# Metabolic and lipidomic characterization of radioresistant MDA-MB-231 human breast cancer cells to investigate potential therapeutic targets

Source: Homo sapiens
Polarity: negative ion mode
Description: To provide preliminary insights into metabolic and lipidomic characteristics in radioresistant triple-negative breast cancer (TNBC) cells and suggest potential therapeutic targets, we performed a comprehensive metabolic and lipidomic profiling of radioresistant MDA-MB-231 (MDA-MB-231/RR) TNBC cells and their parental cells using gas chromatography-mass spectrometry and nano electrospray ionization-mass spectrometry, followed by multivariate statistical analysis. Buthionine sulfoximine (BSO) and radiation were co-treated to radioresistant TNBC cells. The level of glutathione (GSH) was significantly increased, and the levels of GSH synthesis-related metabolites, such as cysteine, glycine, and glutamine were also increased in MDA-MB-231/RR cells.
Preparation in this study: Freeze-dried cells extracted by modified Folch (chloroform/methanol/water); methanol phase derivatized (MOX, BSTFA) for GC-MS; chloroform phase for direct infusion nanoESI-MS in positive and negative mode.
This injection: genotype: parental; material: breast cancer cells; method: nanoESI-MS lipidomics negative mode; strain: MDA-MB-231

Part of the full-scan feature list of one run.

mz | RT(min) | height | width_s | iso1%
773.8 | 0.34 | 3.1e3 | 5 | -
777.5 | 0.34 | 3.0e3 | 2 | 52
1086.4 | 0.34 | 2.6e3 | 6 | 84
766.5 | 0.34 | 2.4e3 | 4 | -
538.2 | 0.34 | 6.0e3 | 19 | -
595.1 | 0.34 | 5.2e3 | 2 | -
889.6 | 0.34 | 4.1e3 | 4 | -
757.7 | 0.34 | 4.0e3 | 6 | -
580.3 | 0.34 | 3.8e3 | 3 | -
750.6 | 0.34 | 3.0e3 | 6 | -
783.5 | 0.34 | 3.0e3 | 2 | -
1068.7 | 0.34 | 3.0e3 | 9 | -
1041.5 | 0.34 | 2.9e3 | 5 | -
872.5 | 0.34 | 2.9e3 | 8 | -
1038.8 | 0.34 | 2.9e3 | 25 | -
508.1 | 0.34 | 2.8e3 | 8 | -
539.6 | 0.34 | 5.1e3 | 1 | -
821.6 | 0.34 | 3.2e3 | 4 | 46
1067.3 | 0.34 | 3.2e3 | 2 | -
577.3 | 0.34 | 2.8e3 | 6 | -
803.5 | 0.34 | 2.4e3 | 2 | -
606.7 | 0.35 | 4.6e3 | 1 | -
567.1 | 0.35 | 4.5e3 | 12 | -
784.0 | 0.35 | 4.3e3 | 9 | -
533.1 | 0.35 | 3.4e3 | 6 | -
834.8 | 0.35 | 3.2e3 | 2 | -
837.5 | 0.35 | 3.0e3 | 9 | -
1088.0 | 0.35 | 2.9e3 | 7 | -
1038.3 | 0.35 | 2.6e3 | 2 | -
1036.8 | 0.35 | 2.4e3 | 8 | -
607.9 | 0.35 | 5.3e3 | 1 | -
831.8 | 0.35 | 3.0e3 | 11 | -
889.7 | 0.35 | 2.6e3 | 1 | -
596.2 | 0.35 | 5.5e3 | 4 | -
1062.2 | 0.35 | 2.9e3 | 8 | -
548.9 | 0.35 | 2.8e3 | 3 | -
773.6 | 0.35 | 2.8e3 | 9 | -
716.6 | 0.35 | 2.6e3 | 5 | -
1069.5 | 0.35 | 2.4e3 | 8 | -
583.3 | 0.35 | 6.1e3 | 3 | -
